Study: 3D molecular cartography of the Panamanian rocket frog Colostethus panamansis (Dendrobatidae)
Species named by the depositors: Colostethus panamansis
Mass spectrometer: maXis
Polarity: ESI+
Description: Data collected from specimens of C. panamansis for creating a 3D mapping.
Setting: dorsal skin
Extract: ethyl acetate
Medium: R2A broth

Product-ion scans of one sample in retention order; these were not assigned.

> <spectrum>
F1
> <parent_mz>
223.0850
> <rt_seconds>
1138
| m/e | relative abundance |
| ----- | ----- |
| 117.0749 | 0.478 |
| 134.9961 | 0.484 |
| 145.0825 | 0.892 |
| 155.9859 | 0.465 |
| 164.1056 | 0.561 |
| 169.0476 | 0.611 |
| 207.0265 | 0.567 |
| 207.0498 | 0.949 |
| 209.0343 | 1.000 |
| 221.2309 | 0.573 |

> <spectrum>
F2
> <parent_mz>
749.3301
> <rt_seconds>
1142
| m/e | relative abundance |
| ----- | ----- |
| 121.1066 | 0.056 |
| 160.9752 | 0.060 |
| 237.1884 | 0.056 |
| 265.1626 | 0.055 |
| 333.1545 | 0.071 |
| 569.3340 | 0.087 |
| 589.5909 | 0.055 |
| 591.7532 | 0.053 |
| 611.5426 | 0.053 |
| 659.3153 | 0.196 |
| 660.3018 | 0.056 |
| 660.3400 | 0.062 |
| 745.6960 | 0.091 |
| 749.3323 | 1.000 |

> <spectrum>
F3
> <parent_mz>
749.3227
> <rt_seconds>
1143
| m/e | relative abundance |
| ----- | ----- |
| 164.9356 | 0.093 |
| 179.0791 | 0.076 |
| 195.0643 | 0.075 |
| 290.1305 | 0.070 |
| 291.0624 | 0.094 |
| 358.2931 | 0.072 |
| 405.2446 | 0.072 |
| 459.2660 | 0.070 |
| 566.9152 | 0.068 |
| 631.1307 | 0.068 |
| 659.3281 | 0.234 |
| 709.5135 | 0.104 |
| 747.4122 | 0.081 |
| 749.3255 | 1.000 |

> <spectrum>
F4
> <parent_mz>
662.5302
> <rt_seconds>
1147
| m/e | relative abundance |
| ----- | ----- |
| 95.0876 | 0.059 |
| 109.1135 | 0.064 |
| 139.1233 | 0.057 |
| 211.2223 | 0.062 |
| 238.2489 | 0.074 |
| 263.1895 | 0.059 |
| 280.2958 | 0.072 |
| 311.2885 | 0.217 |
| 335.2571 | 0.066 |
| 521.5006 | 1.000 |
| 522.5120 | 0.526 |
| 523.5118 | 0.299 |
| 524.5233 | 0.063 |
| 643.5696 | 0.062 |

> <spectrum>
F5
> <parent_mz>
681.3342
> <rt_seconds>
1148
| m/e | relative abundance |
| ----- | ----- |
| 153.0651 | 0.072 |
| 193.1037 | 0.052 |
| 221.1692 | 0.048 |
| 341.2127 | 0.050 |
| 451.2023 | 0.044 |
| 543.5031 | 0.073 |
| 545.3184 | 0.087 |
| 591.2868 | 0.055 |
| 591.3354 | 0.152 |
| 592.3132 | 0.155 |
| 592.3495 | 0.121 |
| 636.3076 | 0.063 |
| 679.5086 | 0.050 |
| 681.3380 | 1.000 |

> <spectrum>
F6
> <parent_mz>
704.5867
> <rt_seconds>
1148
| m/e | relative abundance |
| ----- | ----- |
| 95.0882 | 0.100 |
| 101.0683 | 0.085 |
| 109.1142 | 0.217 |
| 136.0770 | 0.072 |
| 162.1081 | 0.073 |
| 171.0748 | 0.080 |
| 219.1062 | 0.090 |
| 308.3372 | 0.073 |
| 315.1670 | 0.073 |
| 418.3357 | 0.086 |
| 563.5535 | 1.000 |
| 564.5580 | 0.425 |
| 582.2830 | 0.083 |
| 701.4485 | 0.081 |

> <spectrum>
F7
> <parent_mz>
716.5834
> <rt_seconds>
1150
| m/e | relative abundance |
| ----- | ----- |
| 96.1304 | 0.095 |
| 115.0864 | 0.067 |
| 121.1180 | 0.121 |
| 135.1320 | 0.076 |
| 266.2738 | 0.109 |
| 280.2930 | 0.099 |
| 308.3217 | 0.097 |
| 309.1448 | 0.074 |
| 341.3376 | 0.069 |
| 405.2430 | 0.071 |
| 575.5502 | 1.000 |
| 576.5519 | 0.581 |
| 577.5741 | 0.745 |
| 578.5784 | 0.160 |

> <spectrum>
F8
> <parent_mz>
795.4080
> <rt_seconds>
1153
| m/e | relative abundance |
| ----- | ----- |
| 197.0990 | 0.028 |
| 236.0201 | 0.027 |
| 287.1744 | 0.072 |
| 303.1733 | 0.030 |
| 401.2569 | 0.035 |
| 476.2853 | 0.030 |
| 525.2700 | 0.027 |
| 564.4180 | 0.032 |
| 703.3868 | 0.029 |
| 705.4044 | 0.123 |
| 706.3790 | 0.039 |
| 749.3896 | 0.037 |
| 749.4480 | 0.037 |
| 795.4026 | 1.000 |

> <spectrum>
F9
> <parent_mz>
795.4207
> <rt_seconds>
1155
| m/e | relative abundance |
| ----- | ----- |
| 174.1018 | 0.054 |
| 179.0279 | 0.052 |
| 326.1831 | 0.053 |
| 335.2970 | 0.063 |
| 341.3315 | 0.056 |
| 395.2877 | 0.055 |
| 504.2031 | 0.052 |
| 579.2100 | 0.058 |
| 605.2989 | 0.055 |
| 703.3965 | 0.065 |
| 705.4144 | 0.091 |
| 749.4014 | 0.073 |
| 751.4023 | 0.070 |
| 795.4099 | 1.000 |

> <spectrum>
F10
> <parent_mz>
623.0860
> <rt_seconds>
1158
| m/e | relative abundance |
| ----- | ----- |
| 269.9620 | 0.080 |
| 289.9704 | 0.078 |
| 331.9867 | 0.096 |
| 351.9965 | 0.085 |
| 394.0071 | 0.205 |
| 414.0196 | 0.138 |
| 416.0138 | 0.097 |
| 456.0316 | 0.191 |
| 476.0339 | 0.186 |
| 478.0345 | 0.336 |
| 540.0600 | 0.910 |
| 541.0526 | 0.139 |
| 558.0644 | 0.264 |
| 623.0906 | 1.000 |

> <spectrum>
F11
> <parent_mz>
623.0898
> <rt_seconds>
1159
| m/e | relative abundance |
| ----- | ----- |
| 331.9828 | 0.116 |
| 351.9927 | 0.080 |
| 353.9880 | 0.056 |
| 394.0044 | 0.211 |
| 414.0145 | 0.136 |
| 416.0075 | 0.144 |
| 456.0272 | 0.165 |
| 458.0353 | 0.069 |
| 476.0371 | 0.198 |
| 478.0334 | 0.299 |
| 540.0558 | 0.713 |
| 541.0593 | 0.081 |
| 558.0692 | 0.249 |
| 623.0882 | 1.000 |

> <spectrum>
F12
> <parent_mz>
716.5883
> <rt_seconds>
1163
| m/e | relative abundance |
| ----- | ----- |
| 107.0954 | 0.065 |
| 111.0902 | 0.060 |
| 135.1296 | 0.063 |
| 181.1653 | 0.060 |
| 265.2747 | 0.120 |
| 294.2646 | 0.061 |
| 339.3207 | 0.073 |
| 397.2706 | 0.057 |
| 575.5621 | 0.725 |
| 576.5533 | 0.273 |
| 577.5706 | 1.000 |
| 577.6494 | 0.080 |
| 578.5710 | 0.132 |
| 620.3915 | 0.056 |

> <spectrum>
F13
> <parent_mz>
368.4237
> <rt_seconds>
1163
| m/e | relative abundance |
| ----- | ----- |
| 102.1036 | 0.093 |
| 105.1357 | 0.102 |
| 113.0637 | 0.058 |
| 116.0784 | 0.088 |
| 145.9754 | 0.058 |
| 195.0909 | 0.061 |
| 207.1940 | 0.062 |
| 217.1501 | 0.069 |
| 228.2285 | 0.064 |
| 315.2659 | 0.089 |
| 333.3150 | 0.098 |
| 351.1893 | 0.068 |
| 366.2759 | 0.061 |
| 368.4258 | 1.000 |

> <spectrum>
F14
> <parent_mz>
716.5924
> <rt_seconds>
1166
| m/e | relative abundance |
| ----- | ----- |
| 109.1132 | 0.079 |
| 123.1286 | 0.079 |
| 125.0794 | 0.079 |
| 135.1258 | 0.147 |
| 163.1649 | 0.111 |
| 164.0266 | 0.135 |
| 239.1763 | 0.080 |
| 265.2765 | 0.111 |
| 341.1862 | 0.095 |
| 349.2449 | 0.082 |
| 575.5540 | 1.000 |
| 576.5583 | 0.456 |
| 577.5724 | 0.681 |
| 578.5704 | 0.356 |

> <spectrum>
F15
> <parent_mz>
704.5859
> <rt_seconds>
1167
| m/e | relative abundance |
| ----- | ----- |
| 95.0948 | 0.081 |
| 97.1084 | 0.105 |
| 109.1126 | 0.112 |
| 177.0881 | 0.079 |
| 311.2896 | 0.129 |
| 325.3002 | 0.089 |
| 333.3096 | 0.082 |
| 381.3227 | 0.127 |
| 563.5557 | 1.000 |
| 564.5267 | 0.098 |
| 564.5714 | 0.200 |
| 565.5201 | 0.074 |
| 565.5555 | 0.190 |
| 605.4603 | 0.077 |

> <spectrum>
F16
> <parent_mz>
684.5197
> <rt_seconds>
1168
| m/e | relative abundance |
| ----- | ----- |
| 97.1088 | 0.054 |
| 120.9763 | 0.090 |
| 164.0219 | 0.206 |
| 211.2305 | 0.054 |
| 237.2379 | 0.158 |
| 311.2851 | 0.065 |
| 360.0617 | 0.076 |
| 387.2280 | 0.062 |
| 521.5018 | 0.289 |
| 522.5037 | 0.067 |
| 543.4935 | 0.147 |
| 547.5203 | 1.000 |
| 641.4624 | 0.094 |
| 681.3174 | 0.099 |

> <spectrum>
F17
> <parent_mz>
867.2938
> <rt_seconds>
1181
| m/e | relative abundance |
| ----- | ----- |
| 103.0841 | 0.247 |
| 147.1141 | 0.109 |
| 197.0978 | 0.072 |
| 224.0626 | 0.086 |
| 324.0865 | 0.071 |
| 338.3746 | 0.102 |
| 532.5389 | 0.080 |
| 554.0554 | 1.000 |
| 555.0613 | 0.285 |
| 556.0524 | 0.146 |
| 642.1268 | 0.078 |
| 850.2718 | 0.075 |
| 863.7499 | 0.080 |
| 864.6505 | 0.076 |

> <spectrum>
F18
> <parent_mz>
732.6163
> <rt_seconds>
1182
| m/e | relative abundance |
| ----- | ----- |
| 97.1076 | 0.048 |
| 231.1342 | 0.041 |
| 239.2568 | 0.074 |
| 279.2982 | 0.050 |
| 322.3422 | 0.047 |
| 353.3302 | 0.072 |
| 370.3225 | 0.044 |
| 554.0485 | 0.083 |
| 589.5683 | 0.143 |
| 590.5771 | 0.053 |
| 591.5860 | 1.000 |
| 591.6574 | 0.064 |
| 592.5942 | 0.295 |
| 730.7103 | 0.052 |

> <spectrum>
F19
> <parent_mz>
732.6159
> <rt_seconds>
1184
| m/e | relative abundance |
| ----- | ----- |
| 95.0940 | 0.053 |
| 109.1110 | 0.055 |
| 135.1251 | 0.060 |
| 239.2602 | 0.089 |
| 313.3000 | 0.066 |
| 322.3405 | 0.074 |
| 413.2412 | 0.090 |
| 554.0554 | 0.199 |
| 555.0659 | 0.141 |
| 589.5698 | 0.159 |
| 590.5784 | 0.140 |
| 591.5859 | 1.000 |
| 592.5906 | 0.562 |
| 593.5794 | 0.106 |

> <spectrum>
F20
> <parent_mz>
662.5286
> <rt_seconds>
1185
| m/e | relative abundance |
| ----- | ----- |
| 97.1111 | 0.091 |
| 111.1271 | 0.109 |
| 115.0819 | 0.046 |
| 135.1292 | 0.094 |
| 192.2076 | 0.047 |
| 211.2264 | 0.112 |
| 212.2170 | 0.080 |
| 237.2429 | 0.115 |
| 280.2860 | 0.114 |
| 285.2726 | 0.048 |
| 521.4080 | 0.055 |
| 521.5056 | 1.000 |
| 522.5018 | 0.379 |
| 523.5378 | 0.134 |

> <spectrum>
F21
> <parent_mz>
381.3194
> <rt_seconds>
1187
| m/e | relative abundance |
| ----- | ----- |
| 95.0923 | 0.094 |
| 123.0504 | 0.130 |
| 173.1094 | 0.118 |
| 206.1383 | 0.103 |
| 225.1764 | 0.130 |
| 235.1232 | 0.101 |
| 263.1140 | 0.097 |
| 265.1836 | 0.090 |
| 279.2020 | 0.152 |
| 291.1931 | 0.304 |
| 336.2563 | 0.524 |
| 337.2625 | 0.113 |
| 379.3108 | 0.161 |
| 381.3201 | 1.000 |

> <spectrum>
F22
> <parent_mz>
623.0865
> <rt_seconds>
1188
| m/e | relative abundance |
| ----- | ----- |
| 289.9679 | 0.098 |
| 311.9768 | 0.080 |
| 331.9818 | 0.151 |
| 351.9908 | 0.092 |
| 394.0081 | 0.195 |
| 414.0157 | 0.154 |
| 416.0057 | 0.175 |
| 456.0279 | 0.220 |
| 476.0323 | 0.196 |
| 478.0329 | 0.424 |
| 540.0522 | 1.000 |
| 541.0480 | 0.145 |
| 558.0646 | 0.301 |
| 623.0865 | 0.877 |

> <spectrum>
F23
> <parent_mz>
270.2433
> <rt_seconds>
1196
| m/e | relative abundance |
| ----- | ----- |
| 140.1192 | 0.140 |
| 155.1154 | 0.059 |
| 167.1328 | 0.118 |
| 168.1134 | 0.274 |
| 179.1328 | 0.101 |
| 181.1037 | 0.091 |
| 207.1625 | 0.075 |
| 210.1352 | 0.073 |
| 217.1037 | 0.075 |
| 224.1432 | 0.101 |
| 225.1782 | 1.000 |
| 226.1118 | 0.063 |
| 226.1689 | 0.204 |
| 243.1529 | 0.065 |

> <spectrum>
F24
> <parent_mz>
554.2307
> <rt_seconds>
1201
| m/e | relative abundance |
| ----- | ----- |
| 223.0830 | 0.677 |
| 224.0832 | 0.218 |
| 225.0602 | 0.828 |
| 281.9617 | 0.252 |
| 285.0345 | 1.000 |
| 286.0308 | 0.306 |
| 287.0333 | 0.252 |
| 299.0876 | 0.676 |
| 300.0833 | 0.246 |
| 303.0446 | 0.227 |
| 355.0988 | 0.856 |
| 356.1038 | 0.217 |
| 371.1320 | 0.227 |
| 552.2302 | 0.311 |

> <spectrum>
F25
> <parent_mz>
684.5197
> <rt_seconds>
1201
| m/e | relative abundance |
| ----- | ----- |
| 121.1087 | 0.096 |
| 135.1310 | 0.082 |
| 227.0566 | 0.101 |
| 237.2386 | 0.098 |
| 355.1178 | 0.081 |
| 359.0648 | 0.102 |
| 521.4975 | 0.078 |
| 543.4818 | 0.084 |
| 547.5222 | 1.000 |
| 641.4433 | 0.097 |
| 641.4824 | 0.150 |
| 681.3199 | 0.085 |
| 681.3570 | 0.108 |
| 682.3474 | 0.090 |

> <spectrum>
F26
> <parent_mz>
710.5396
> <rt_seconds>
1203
| m/e | relative abundance |
| ----- | ----- |
| 120.9765 | 0.205 |
| 146.0085 | 0.110 |
| 164.0204 | 1.000 |
| 237.2469 | 0.126 |
| 413.2460 | 0.131 |
| 547.5247 | 0.473 |
| 548.5154 | 0.268 |
| 549.5304 | 0.143 |
| 569.5064 | 0.526 |
| 570.5025 | 0.240 |
| 667.4943 | 0.380 |
| 707.5004 | 0.133 |
| 707.5570 | 0.122 |
| 710.5295 | 0.458 |

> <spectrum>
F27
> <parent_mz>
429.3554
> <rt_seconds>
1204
| m/e | relative abundance |
| ----- | ----- |
| 158.9794 | 0.091 |
| 171.0258 | 0.041 |
| 177.0852 | 0.045 |
| 203.1462 | 0.040 |
| 205.0600 | 0.044 |
| 210.1098 | 0.051 |
| 226.9681 | 0.113 |
| 241.2539 | 0.038 |
| 295.1044 | 0.060 |
| 301.3216 | 0.047 |
| 311.1465 | 0.040 |
| 427.2899 | 0.066 |
| 427.3519 | 0.049 |
| 429.3604 | 1.000 |

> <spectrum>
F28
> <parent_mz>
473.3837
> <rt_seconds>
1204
| m/e | relative abundance |
| ----- | ----- |
| 109.1108 | 0.052 |
| 134.9569 | 0.051 |
| 135.0165 | 0.051 |
| 161.0980 | 0.053 |
| 218.9804 | 0.057 |
| 239.1090 | 0.071 |
| 251.0536 | 0.055 |
| 253.1427 | 0.053 |
| 278.0598 | 0.068 |
| 297.2315 | 0.054 |
| 315.2263 | 0.056 |
| 415.3067 | 0.063 |
| 471.3707 | 0.319 |
| 473.3846 | 1.000 |

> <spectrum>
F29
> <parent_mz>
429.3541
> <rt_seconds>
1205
| m/e | relative abundance |
| ----- | ----- |
| 136.0522 | 0.271 |
| 158.9756 | 0.750 |
| 195.1214 | 0.234 |
| 226.9555 | 0.594 |
| 235.0950 | 0.231 |
| 243.1449 | 0.253 |
| 245.0625 | 0.231 |
| 272.0307 | 0.250 |
| 280.1678 | 0.226 |
| 299.1955 | 0.358 |
| 369.2224 | 0.258 |
| 371.1949 | 0.285 |
| 426.3701 | 0.331 |
| 427.3395 | 1.000 |

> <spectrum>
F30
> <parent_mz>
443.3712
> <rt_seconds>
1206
| m/e | relative abundance |
| ----- | ----- |
| 131.0151 | 0.055 |
| 137.0710 | 0.060 |
| 156.8749 | 0.055 |
| 177.1416 | 0.051 |
| 237.1360 | 0.100 |
| 252.9411 | 0.052 |
| 271.2233 | 0.058 |
| 312.2051 | 0.096 |
| 343.0139 | 0.051 |
| 393.0573 | 0.070 |
| 397.2860 | 0.062 |
| 399.2707 | 0.089 |
| 441.3530 | 0.083 |
| 443.3715 | 1.000 |

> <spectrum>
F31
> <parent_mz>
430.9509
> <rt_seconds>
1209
| m/e | relative abundance |
| ----- | ----- |
| 131.0233 | 0.064 |
| 133.0002 | 0.079 |
| 158.9781 | 1.000 |
| 161.0296 | 0.069 |
| 166.8779 | 0.071 |
| 226.9699 | 0.313 |
| 231.1911 | 0.064 |
| 240.1534 | 0.063 |
| 272.2243 | 0.062 |
| 387.2284 | 0.166 |
| 388.2037 | 0.083 |
| 429.2556 | 0.068 |
| 429.2806 | 0.067 |
| 429.3506 | 0.200 |

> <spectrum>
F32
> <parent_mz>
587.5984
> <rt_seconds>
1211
| m/e | relative abundance |
| ----- | ----- |
| 101.0803 | 0.073 |
| 131.0173 | 0.098 |
| 189.0662 | 0.063 |
| 200.9657 | 0.069 |
| 216.9394 | 0.116 |
| 226.9731 | 0.129 |
| 250.1682 | 0.060 |
| 250.2001 | 0.071 |
| 251.0538 | 0.145 |
| 259.1406 | 0.069 |
| 385.2053 | 0.063 |
| 555.4111 | 0.063 |
| 585.3727 | 0.059 |
| 587.6006 | 1.000 |

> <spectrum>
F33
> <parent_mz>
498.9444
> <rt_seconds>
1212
| m/e | relative abundance |
| ----- | ----- |
| 94.9396 | 0.047 |
| 111.0571 | 0.043 |
| 158.9780 | 1.000 |
| 161.0363 | 0.043 |
| 162.0605 | 0.058 |
| 183.0435 | 0.044 |
| 221.1002 | 0.045 |
| 226.9711 | 0.781 |
| 227.9799 | 0.097 |
| 251.0571 | 0.052 |
| 277.2086 | 0.044 |
| 297.0280 | 0.048 |
| 437.2553 | 0.048 |
| 455.2635 | 0.068 |

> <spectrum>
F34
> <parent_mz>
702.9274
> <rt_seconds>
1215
| m/e | relative abundance |
| ----- | ----- |
| 158.9767 | 0.208 |
| 226.9702 | 1.000 |
| 294.9698 | 0.042 |
| 362.9610 | 0.165 |
| 430.9543 | 0.053 |

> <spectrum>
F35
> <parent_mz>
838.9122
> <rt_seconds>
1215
| m/e | relative abundance |
| ----- | ----- |
| 158.9776 | 0.161 |
| 226.9711 | 1.000 |
| 227.9727 | 0.040 |
| 228.9729 | 0.021 |
| 294.9636 | 0.082 |
| 362.9576 | 0.353 |
| 363.9590 | 0.046 |
| 364.9661 | 0.023 |
| 430.9519 | 0.370 |
| 431.9538 | 0.026 |
| 498.9447 | 0.073 |
| 566.9335 | 0.059 |

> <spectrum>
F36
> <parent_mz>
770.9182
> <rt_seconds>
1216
| m/e | relative abundance |
| ----- | ----- |
| 158.9792 | 0.177 |
| 226.9718 | 1.000 |
| 227.9705 | 0.024 |
| 294.9677 | 0.082 |
| 362.9555 | 0.178 |
| 430.9523 | 0.147 |
| 498.9348 | 0.024 |

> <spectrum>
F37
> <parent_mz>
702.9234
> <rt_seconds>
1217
| m/e | relative abundance |
| ----- | ----- |
| 158.9776 | 0.206 |
| 226.9710 | 1.000 |
| 227.9732 | 0.039 |
| 294.9649 | 0.046 |
| 362.9557 | 0.124 |
| 430.9498 | 0.046 |

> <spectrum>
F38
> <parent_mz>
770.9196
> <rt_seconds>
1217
| m/e | relative abundance |
| ----- | ----- |
| 158.9793 | 0.109 |
| 226.9714 | 1.000 |
| 227.9741 | 0.025 |
| 294.9647 | 0.053 |
| 362.9587 | 0.232 |
| 430.9511 | 0.103 |
| 498.9412 | 0.032 |

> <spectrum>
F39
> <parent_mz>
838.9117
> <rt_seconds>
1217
| m/e | relative abundance |
| ----- | ----- |
| 158.9765 | 0.147 |
| 226.9705 | 1.000 |
| 227.9700 | 0.022 |
| 294.9646 | 0.074 |
| 362.9590 | 0.462 |
| 430.9542 | 0.322 |
| 431.9599 | 0.026 |
| 498.9509 | 0.080 |
| 566.9345 | 0.053 |
| 634.9211 | 0.023 |

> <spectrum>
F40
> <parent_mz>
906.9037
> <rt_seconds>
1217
| m/e | relative abundance |
| ----- | ----- |
| 158.9753 | 0.067 |
| 226.9703 | 1.000 |
| 294.9635 | 0.139 |
| 298.0563 | 0.025 |
| 355.1017 | 0.032 |
| 362.9582 | 0.468 |
| 363.9537 | 0.047 |
| 364.9597 | 0.032 |
| 430.9533 | 0.480 |
| 431.9485 | 0.033 |
| 498.9462 | 0.175 |
| 566.9393 | 0.100 |
| 634.9314 | 0.043 |
| 702.9253 | 0.028 |

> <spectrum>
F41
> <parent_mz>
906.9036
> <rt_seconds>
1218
| m/e | relative abundance |
| ----- | ----- |
| 132.9984 | 0.028 |
| 158.9789 | 0.179 |
| 216.9397 | 0.038 |
| 223.0823 | 0.029 |
| 226.9717 | 1.000 |
| 294.9655 | 0.103 |
| 362.9599 | 0.528 |
| 430.9536 | 0.570 |
| 431.9550 | 0.052 |
| 490.9186 | 0.030 |
| 498.9424 | 0.148 |
| 566.9388 | 0.108 |
| 634.9390 | 0.067 |
| 702.9312 | 0.039 |

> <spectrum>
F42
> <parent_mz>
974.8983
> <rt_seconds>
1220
| m/e | relative abundance |
| ----- | ----- |
| 158.9794 | 0.178 |
| 226.9705 | 1.000 |
| 227.9780 | 0.042 |
| 294.9629 | 0.182 |
| 362.9570 | 0.722 |
| 363.9516 | 0.042 |
| 430.9499 | 0.864 |
| 431.9561 | 0.066 |
| 498.9444 | 0.327 |
| 566.9416 | 0.233 |
| 608.9208 | 0.038 |
| 634.9274 | 0.141 |
| 702.9250 | 0.053 |
| 770.9315 | 0.051 |

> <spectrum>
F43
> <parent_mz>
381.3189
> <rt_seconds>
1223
| m/e | relative abundance |
| ----- | ----- |
| 112.0845 | 0.150 |
| 126.1048 | 0.087 |
| 176.0802 | 0.056 |
| 180.1189 | 0.085 |
| 206.1382 | 0.061 |
| 225.1793 | 0.062 |
| 234.1313 | 0.296 |
| 236.1533 | 0.054 |
| 279.1923 | 0.263 |
| 291.2004 | 0.317 |
| 292.2077 | 0.073 |
| 336.2564 | 0.648 |
| 337.2662 | 0.072 |
| 381.3182 | 1.000 |

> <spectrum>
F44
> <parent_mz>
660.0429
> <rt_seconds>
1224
| m/e | relative abundance |
| ----- | ----- |
| 131.0153 | 0.167 |
| 147.0165 | 0.084 |
| 158.9762 | 0.258 |
| 171.0539 | 0.074 |
| 209.2128 | 0.094 |
| 226.9699 | 0.323 |
| 251.0539 | 0.193 |
| 382.9380 | 0.073 |
| 387.0418 | 0.111 |
| 465.0516 | 0.074 |
| 521.5040 | 1.000 |
| 522.5136 | 0.190 |
| 533.3773 | 0.074 |
| 592.2704 | 0.079 |

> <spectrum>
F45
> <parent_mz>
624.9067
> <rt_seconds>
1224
| m/e | relative abundance |
| ----- | ----- |
| 158.9810 | 0.027 |
| 216.9414 | 0.063 |
| 226.9707 | 0.117 |
| 394.0013 | 0.029 |
| 458.0272 | 0.023 |
| 478.0264 | 0.080 |
| 540.0526 | 0.086 |
| 558.0714 | 0.048 |
| 622.0838 | 1.000 |
| 623.0870 | 0.198 |

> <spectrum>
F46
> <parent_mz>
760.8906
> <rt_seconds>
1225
| m/e | relative abundance |
| ----- | ----- |
| 140.0794 | 0.089 |
| 158.9757 | 0.156 |
| 216.9422 | 0.536 |
| 218.9368 | 0.209 |
| 226.9704 | 1.000 |
| 352.9280 | 0.364 |
| 354.9283 | 0.184 |
| 362.9583 | 0.216 |
| 420.9287 | 0.104 |
| 422.9192 | 0.083 |
| 430.9604 | 0.130 |
| 617.6199 | 0.091 |
| 691.5898 | 0.077 |
| 725.5071 | 0.080 |

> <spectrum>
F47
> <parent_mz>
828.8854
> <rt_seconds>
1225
| m/e | relative abundance |
| ----- | ----- |
| 158.9779 | 0.307 |
| 200.9700 | 0.150 |
| 216.9409 | 0.510 |
| 218.9413 | 0.118 |
| 226.9708 | 1.000 |
| 284.9343 | 0.105 |
| 294.9607 | 0.105 |
| 352.9298 | 0.286 |
| 354.9264 | 0.179 |
| 362.9603 | 0.163 |
| 420.9169 | 0.172 |
| 422.9110 | 0.166 |
| 430.9499 | 0.170 |
| 446.9320 | 0.117 |

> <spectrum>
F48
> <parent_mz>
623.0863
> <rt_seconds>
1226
| m/e | relative abundance |
| ----- | ----- |
| 226.9733 | 0.234 |
| 311.9707 | 0.092 |
| 331.9817 | 0.100 |
| 394.0036 | 0.200 |
| 414.0176 | 0.110 |
| 416.0087 | 0.111 |
| 456.0251 | 0.161 |
| 476.0343 | 0.201 |
| 478.0330 | 0.315 |
| 540.0533 | 1.000 |
| 541.0624 | 0.118 |
| 558.0620 | 0.179 |
| 559.0843 | 0.102 |
| 623.0848 | 0.966 |

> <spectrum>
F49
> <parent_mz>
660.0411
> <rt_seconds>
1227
| m/e | relative abundance |
| ----- | ----- |
| 95.0910 | 0.062 |
| 109.1127 | 0.119 |
| 140.0778 | 0.061 |
| 181.1016 | 0.078 |
| 200.9658 | 0.158 |
| 211.2303 | 0.070 |
| 237.2400 | 0.122 |
| 251.0574 | 0.153 |
| 252.9894 | 0.069 |
| 311.2854 | 0.069 |
| 344.1235 | 0.062 |
| 411.1447 | 0.061 |
| 521.5013 | 1.000 |
| 522.5074 | 0.155 |

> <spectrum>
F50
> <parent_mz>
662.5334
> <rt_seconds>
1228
| m/e | relative abundance |
| ----- | ----- |
| 95.0934 | 0.073 |
| 109.1097 | 0.110 |
| 123.1285 | 0.050 |
| 137.1442 | 0.049 |
| 211.2247 | 0.108 |
| 212.2236 | 0.049 |
| 219.2322 | 0.064 |
| 237.2463 | 0.050 |
| 280.2852 | 0.116 |
| 498.4041 | 0.049 |
| 521.5034 | 1.000 |
| 522.5047 | 0.345 |
| 523.5106 | 0.132 |
| 524.4985 | 0.053 |

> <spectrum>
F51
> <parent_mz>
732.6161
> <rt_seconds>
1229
| m/e | relative abundance |
| ----- | ----- |
| 95.0995 | 0.032 |
| 167.9931 | 0.051 |
| 226.9736 | 0.041 |
| 239.2604 | 0.055 |
| 299.2201 | 0.112 |
| 313.3041 | 0.041 |
| 322.3369 | 0.074 |
| 413.2466 | 0.173 |
| 478.2700 | 0.065 |
| 589.5667 | 0.139 |
| 590.5844 | 0.062 |
| 591.5886 | 1.000 |
| 592.5932 | 0.389 |
| 593.5938 | 0.051 |

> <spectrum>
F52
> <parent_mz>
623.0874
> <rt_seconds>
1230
| m/e | relative abundance |
| ----- | ----- |
| 289.9676 | 0.088 |
| 331.9836 | 0.052 |
| 353.9891 | 0.053 |
| 394.0006 | 0.195 |
| 414.0179 | 0.094 |
| 416.0128 | 0.152 |
| 456.0268 | 0.190 |
| 458.0386 | 0.068 |
| 476.0391 | 0.167 |
| 478.0281 | 0.296 |
| 540.0515 | 0.770 |
| 541.0577 | 0.103 |
| 558.0690 | 0.300 |
| 623.0870 | 1.000 |

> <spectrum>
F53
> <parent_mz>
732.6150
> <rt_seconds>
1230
| m/e | relative abundance |
| ----- | ----- |
| 97.1123 | 0.049 |
| 107.0947 | 0.065 |
| 167.9956 | 0.054 |
| 179.1953 | 0.049 |
| 239.2522 | 0.082 |
| 265.2859 | 0.050 |
| 413.2458 | 0.064 |
| 435.2298 | 0.045 |
| 589.5700 | 0.225 |
| 590.5698 | 0.116 |
| 591.5861 | 1.000 |
| 592.5957 | 0.398 |
| 593.5936 | 0.073 |
| 731.0923 | 0.050 |

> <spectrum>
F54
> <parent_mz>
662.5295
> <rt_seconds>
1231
| m/e | relative abundance |
| ----- | ----- |
| 95.0939 | 0.080 |
| 109.1120 | 0.029 |
| 111.1247 | 0.047 |
| 135.1311 | 0.055 |
| 151.1628 | 0.038 |
| 211.2263 | 0.127 |
| 237.2454 | 0.058 |
| 280.2846 | 0.117 |
| 285.2595 | 0.032 |
| 311.2838 | 0.070 |
| 385.1656 | 0.041 |
| 521.5009 | 1.000 |
| 522.5059 | 0.265 |
| 523.5082 | 0.142 |

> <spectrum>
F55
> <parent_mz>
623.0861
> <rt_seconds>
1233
| m/e | relative abundance |
| ----- | ----- |
| 269.9616 | 0.059 |
| 289.9696 | 0.053 |
| 331.9845 | 0.119 |
| 351.9888 | 0.097 |
| 394.0079 | 0.213 |
| 414.0165 | 0.104 |
| 416.0096 | 0.103 |
| 456.0270 | 0.177 |
| 476.0365 | 0.156 |
| 478.0302 | 0.280 |
| 540.0550 | 0.743 |
| 541.0560 | 0.122 |
| 558.0709 | 0.281 |
| 623.0854 | 1.000 |

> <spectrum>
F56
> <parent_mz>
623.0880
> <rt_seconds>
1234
| m/e | relative abundance |
| ----- | ----- |
| 287.9728 | 0.088 |
| 289.9677 | 0.101 |
| 331.9838 | 0.141 |
| 351.9903 | 0.110 |
| 394.0039 | 0.239 |
| 414.0114 | 0.170 |
| 416.0099 | 0.180 |
| 456.0266 | 0.200 |
| 476.0360 | 0.273 |
| 478.0292 | 0.420 |
| 540.0522 | 0.993 |
| 541.0565 | 0.122 |
| 558.0673 | 0.367 |
| 623.0872 | 1.000 |

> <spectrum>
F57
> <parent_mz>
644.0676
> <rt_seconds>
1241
| m/e | relative abundance |
| ----- | ----- |
| 166.0744 | 0.080 |
| 169.1107 | 0.080 |
| 225.1511 | 0.107 |
| 250.9664 | 0.085 |
| 372.8490 | 0.090 |
| 411.7556 | 0.117 |
| 442.4583 | 0.092 |
| 447.2231 | 0.084 |
| 451.0637 | 0.088 |
| 463.9154 | 0.084 |
| 471.7488 | 0.109 |
| 516.7831 | 0.090 |
| 562.0787 | 0.117 |
| 644.0674 | 1.000 |
